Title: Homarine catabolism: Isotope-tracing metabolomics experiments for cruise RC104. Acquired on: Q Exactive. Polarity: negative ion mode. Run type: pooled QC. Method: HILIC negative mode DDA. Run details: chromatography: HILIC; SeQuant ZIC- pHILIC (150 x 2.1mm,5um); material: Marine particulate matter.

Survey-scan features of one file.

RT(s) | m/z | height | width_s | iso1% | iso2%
1313 | 61.0006 | 1.4e5 | 6 | - | -
1319 | 61.0168 | 1.4e5 | 13 | - | -
1319 | 61.0005 | 1.4e5 | 12 | - | -
1323 | 214.0806 | 1.2e5 | 10 | - | -
1327 | 61.0006 | 1.3e5 | 14 | - | -
1329 | 61.9870 | 6.9e5 | 5 | - | -
1342 | 214.0807 | 1.1e5 | 17 | - | -
1344 | 61.0168 | 1.2e5 | 7 | - | -
1353 | 61.9870 | 8.6e5 | 24 | - | -
1355 | 213.0742 | 2.9e5 | 42 | - | -
1355 | 214.0799 | 2.0e5 | 14 | 11 | -
1355 | 141.0002 | 1.2e5 | 18 | - | -
1357 | 61.9870 | 9.3e5 | 11 | - | -
1357 | 61.0167 | 1.3e5 | 7 | - | -
1358 | 131.0351 | 2.4e5 | 23 | - | -
1358 | 61.0008 | 1.5e5 | 7 | - | -
1359 | 61.1148 | 1.3e5 | 8 | - | -
1360 | 61.0004 | 2.2e5 | 22 | - | -
1360 | 214.0809 | 1.8e5 | 14 | 12 | -
1363 | 65.0132 | 4.1e5 | 27 | - | -
1365 | 107.0237 | 3.4e5 | 22 | 5 | -
1370 | 61.9870 | 8.4e5 | 11 | - | -
1371 | 74.9924 | 2.3e6 | 486 | - | -
1371 | 61.1149 | 1.6e5 | 7 | - | -
1371 | 61.0170 | 1.1e5 | 3 | - | -
1373 | 83.0237 | 1.7e6 | 30 | - | -
1373 | 91.0288 | 9.2e5 | 30 | - | -
1373 | 68.0128 | 6.6e5 | 23 | - | -
1373 | 94.9917 | 5.2e5 | 187 | - | -
1373 | 92.0240 | 4.9e5 | 30 | - | -
1373 | 214.0801 | 1.4e5 | 8 | - | -
1378 | 61.9953 | 2.1e6 | 5 | - | -
1378 | 107.0237 | 5.7e5 | 16 | - | -
1380 | 132.0555 | 6.4e5 | 57 | - | -
1380 | 146.0348 | 1.3e5 | 13 | - | -
1381 | 214.0806 | 1.3e5 | 8 | - | -
1382 | 61.0168 | 2.2e5 | 6 | - | -
1384 | 61.0007 | 1.8e5 | 16 | - | -
1385 | 214.0797 | 1.3e5 | 18 | - | -
1388 | 134.9806 | 2.2e5 | 195 | - | -
1388 | 61.0003 | 1.3e5 | 9 | - | -
1389 | 206.9516 | 1.5e5 | 500 | - | -
1390 | 75.9932 | 3.8e5 | 149 | 5 | -
1390 | 133.9839 | 2.0e5 | 105 | - | -
1393 | 132.9831 | 8.5e5 | 492 | - | -
1393 | 76.9900 | 4.8e5 | 139 | - | -
1393 | 214.0803 | 1.2e5 | 26 | - | -
1394 | 90.9700 | 3.0e6 | 564 | - | -
1394 | 74.9925 | 2.9e6 | 79 | - | -
1394 | 61.9870 | 7.2e5 | 7 | - | -
1394 | 190.9740 | 1.7e5 | 469 | - | -
1395 | 61.0006 | 1.7e5 | 11 | - | -
1398 | 148.9607 | 4.7e5 | 508 | - | -
1401 | 107.0237 | 6.5e5 | 14 | - | -
1408 | 97.0394 | 6.0e5 | 16 | - | -
1408 | 81.0445 | 4.9e5 | 40 | - | -
1408 | 113.0343 | 4.8e5 | 16 | 4 | -
1408 | 131.0351 | 3.2e5 | 44 | - | -
1408 | 61.0167 | 2.0e5 | 7 | - | -
1409 | 107.0237 | 1.0e6 | 8 | - | -
1412 | 61.9872 | 6.6e5 | 5 | - | -
1413 | 62.9960 | 2.3e6 | 64 | - | -
1414 | 61.1149 | 1.6e5 | 8 | - | -
1416 | 107.0237 | 1.0e6 | 6 | - | -
1416 | 61.0167 | 1.4e5 | 6 | - | -
1417 | 177.0772 | 1.5e5 | 24 | - | -
1418 | 94.9792 | 8.7e5 | 42 | - | -
1418 | 94.9917 | 5.0e5 | 13 | - | -
1422 | 131.0351 | 3.3e5 | 9 | - | -
1424 | 94.9792 | 8.5e5 | 13 | - | -
1424 | 61.0167 | 1.6e5 | 12 | - | -
1424 | 61.1151 | 1.2e5 | 7 | - | -
1425 | 61.0008 | 1.7e5 | 3 | - | -
1426 | 94.9917 | 5.0e5 | 6 | - | -
1427 | 74.0234 | 6.9e5 | 24 | - | -
1430 | 61.0005 | 2.5e5 | 6 | - | -
1431 | 132.9831 | 5.9e5 | 23 | - | -
1431 | 61.0168 | 1.7e5 | 8 | - | -
1431 | 61.1149 | 1.5e5 | 5 | - | -
1433 | 61.0009 | 1.4e5 | 6 | - | -
1435 | 83.9928 | 1.2e5 | 53 | - | -
1436 | 65.9972 | 9.6e5 | 27 | - | -
1436 | 61.0168 | 1.8e5 | 11 | - | -
1437 | 143.0450 | 1.5e5 | 27 | - | -
1440 | 131.0351 | 3.6e5 | 25 | - | -
1440 | 176.0456 | 2.2e5 | 56 | - | -
1440 | 122.0235 | 1.0e5 | 39 | - | -
1441 | 74.0234 | 9.1e5 | 17 | - | -
1441 | 162.0298 | 1.6e5 | 32 | - | -
1441 | 61.0168 | 1.0e5 | 13 | - | -
1445 | 61.1149 | 2.1e5 | 9 | - | -
1447 | 97.0394 | 1.0e6 | 39 | - | -
1447 | 65.9972 | 9.7e5 | 8 | - | -
1450 | 172.9758 | 1.0e5 | 20 | - | -
1451 | 100.0026 | 4.2e5 | 29 | - | -
1456 | 153.0294 | 2.4e5 | 37 | - | -
1457 | 142.9620 | 1.4e5 | 38 | - | -
1458 | 61.0167 | 2.5e5 | 7 | - | -
1460 | 140.9644 | 1.0e6 | 32 | 12 | -
1462 | 156.9420 | 6.1e5 | 40 | - | -
1464 | 65.9972 | 1.2e6 | 16 | - | -
1464 | 131.0350 | 3.2e5 | 9 | - | -
1465 | 168.0404 | 2.4e5 | 48 | - | -
1465 | 180.0405 | 2.0e5 | 47 | - | -
1465 | 162.0298 | 1.7e5 | 8 | - | -
1465 | 139.0137 | 1.7e5 | 37 | - | -
1466 | 112.0027 | 2.8e5 | 41 | - | -
1468 | 114.9850 | 1.2e5 | 30 | - | -
1469 | 61.0165 | 2.2e5 | 7 | - | -
1469 | 131.0448 | 1.2e5 | 10 | - | -
1471 | 196.9348 | 1.3e5 | 20 | - | -
1472 | 135.0188 | 3.8e5 | 42 | - | -
1472 | 131.0350 | 3.8e5 | 10 | - | -
1472 | 61.0169 | 3.6e5 | 5 | - | -
1472 | 138.0377 | 1.0e5 | 8 | - | -
1475 | 61.0007 | 4.1e5 | 20 | - | -
1475 | 162.0297 | 1.8e5 | 10 | - | -
1476 | 122.0428 | 1.1e5 | 34 | - | -
1476 | 135.0664 | 1.0e5 | 23 | - | -
1478 | 458.8580 | 1.2e5 | 28 | - | -
1479 | 112.0220 | 1.0e5 | 30 | - | -
1480 | 135.0187 | 4.5e5 | 6 | - | -
1480 | 131.0350 | 2.9e5 | 6 | - | -
1482 | 111.0187 | 1.8e6 | 59 | - | -
1482 | 66.0084 | 1.5e6 | 65 | - | -
1482 | 97.0394 | 1.4e6 | 39 | - | -
1482 | 69.0081 | 1.2e6 | 59 | - | -
1482 | 153.0294 | 3.6e5 | 28 | - | -
1482 | 131.0446 | 1.5e5 | 10 | - | -
1482 | 82.0159 | 1.0e5 | 27 | - | -
1483 | 61.0167 | 4.6e5 | 10 | - | -
1483 | 216.0883 | 1.0e5 | 10 | - | -
1483 | 96.0441 | 9.9e4 | 28 | - | -
1484 | 213.0736 | 1.1e5 | 41 | - | -
1488 | 463.3495 | 1.5e5 | 13 | - | -
1489 | 153.0293 | 3.7e5 | 6 | - | -
1489 | 304.9011 | 1.3e5 | 12 | - | -
1489 | 141.0657 | 1.0e5 | 67 | - | -
1490 | 61.0011 | 2.8e5 | 5 | - | -
1490 | 61.0361 | 1.2e5 | 20 | - | -
1491 | 663.8063 | 1.1e5 | 7 | - | -
1492 | 61.0167 | 5.2e5 | 4 | - | -
